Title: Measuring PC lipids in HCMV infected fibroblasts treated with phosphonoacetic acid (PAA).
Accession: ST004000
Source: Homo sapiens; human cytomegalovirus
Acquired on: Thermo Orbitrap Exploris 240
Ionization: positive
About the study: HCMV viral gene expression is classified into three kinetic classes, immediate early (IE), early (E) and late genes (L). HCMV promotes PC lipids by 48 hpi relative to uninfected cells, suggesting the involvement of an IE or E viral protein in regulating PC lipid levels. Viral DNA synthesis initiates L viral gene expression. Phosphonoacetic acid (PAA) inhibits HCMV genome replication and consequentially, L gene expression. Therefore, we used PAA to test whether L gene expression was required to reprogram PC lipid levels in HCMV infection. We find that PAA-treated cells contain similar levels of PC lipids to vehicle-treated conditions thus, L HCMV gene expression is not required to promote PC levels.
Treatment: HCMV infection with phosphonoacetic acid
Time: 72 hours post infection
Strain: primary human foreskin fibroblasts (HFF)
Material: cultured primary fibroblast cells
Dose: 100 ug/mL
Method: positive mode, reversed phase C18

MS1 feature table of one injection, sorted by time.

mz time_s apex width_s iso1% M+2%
770.605 475 1.0e7 16 54 -
768.552 475 9.8e6 7 44 -
1492.129 475 5.3e6 4 97 44
1516.127 475 4.0e6 5 84 37
566.551 475 2.9e6 5 38 -
548.540 475 2.9e6 5 53 -
847.690 475 2.6e6 7 49 -
946.718 475 2.4e6 5 39 -
862.632 475 2.0e6 12 65 -
1514.110 475 1.7e6 5 113 -
605.550 475 1.6e6 6 48 -
784.525 475 1.6e6 6 40 -
833.675 475 1.4e6 6 45 -
805.643 475 1.1e6 6 44 83
785.653 476 1.8e7 9 49 15
820.621 476 2.4e6 27 54 -
808.666 476 1.1e6 7 - -
746.605 477 8.0e7 11 45 13
972.734 477 5.7e6 5 61 27
763.604 477 5.6e6 10 27 7
796.585 478 1.1e7 7 52 -
778.574 478 6.4e6 11 52 -
994.716 478 3.3e6 5 70 20
716.559 478 1.6e6 11 59 -
818.566 478 1.2e6 7 58 -
772.585 479 1.1e7 10 50 -
796.621 479 1.1e7 16 57 -
811.668 480 3.4e7 9 53 13
451.361 480 4.1e6 854 - -
833.651 480 3.2e6 8 45 15
532.340 480 1.1e6 8 - -
794.567 481 2.1e6 10 - -
772.621 482 1.8e7 11 48 14
811.602 482 8.7e6 11 - -
946.573 482 2.7e6 10 - -
826.573 482 2.6e6 10 56 21
1576.225 482 2.1e6 6 86 45
734.605 482 1.3e6 12 46 -
788.616 483 3.1e8 10 50 14
838.632 483 1.0e7 13 52 -
584.525 483 2.3e6 7 30 -
822.636 483 1.7e6 26 - -
832.654 483 1.4e6 10 - -
754.574 484 1.3e7 10 51 -
776.557 484 2.7e6 9 40 -
826.632 484 1.7e6 20 - -
668.619 484 1.0e6 6 38 -
947.576 485 1.3e6 14 38 -
684.203 486 2.6e6 5 57 40
823.639 486 1.0e6 26 - -
814.632 487 4.3e7 13 50 14
1136.803 487 8.6e6 5 62 28
799.668 487 7.7e6 10 49 18
1158.784 487 6.8e6 5 80 31
823.605 487 1.0e6 5 - -
1162.818 489 1.5e6 5 59 -
1184.800 490 1.3e6 5 - -
878.642 490 1.0e6 5 56 -
1384.975 490 9.4e5 4 - -
764.574 491 2.1e8 6 53 15
750.558 491 1.4e8 6 52 15
663.453 491 1.0e8 6 47 10
722.527 491 3.9e7 6 49 14
680.480 491 3.3e7 6 44 12
736.543 491 2.9e7 6 59 14
730.574 491 1.0e7 7 51 13
1342.927 491 7.1e6 4 98 37
778.590 491 5.7e6 4 44 101
707.491 491 5.3e6 5 35 9
1413.004 491 4.2e6 4 80 33
778.553 491 4.0e6 5 55 13
685.435 491 3.0e6 6 58 13
850.610 491 2.3e6 6 47 -
1427.020 491 2.1e6 4 99 -
1070.757 491 2.1e6 6 68 28
1385.977 491 1.6e6 4 - -
593.597 491 1.5e6 7 50 -
1399.993 491 1.3e6 4 - -
701.409 491 1.2e6 5 70 -
760.620 491 1.1e6 16 - -
864.624 491 1.1e6 4 - -
680.703 491 1.0e6 7 38 -
784.666 492 3.9e6 5 39 -
638.656 492 3.8e6 6 49 16
806.648 492 2.7e6 5 59 -
1228.013 492 1.7e6 4 60 -
610.540 492 1.4e6 8 43 -
694.719 492 1.3e6 6 60 -
827.635 492 9.5e5 21 - -
565.566 493 2.2e7 5 40 9
666.687 493 1.8e7 6 45 12
652.671 493 1.2e7 6 45 13
624.640 493 4.7e6 6 46 -
802.572 493 1.3e6 10 70 -
810.682 495 1.2e7 5 56 14
798.600 495 6.4e6 6 54 -
911.802 495 2.4e6 5 68 19
869.755 495 2.1e6 5 49 20
897.786 495 1.5e6 5 49 -
792.671 495 1.5e6 5 44 -
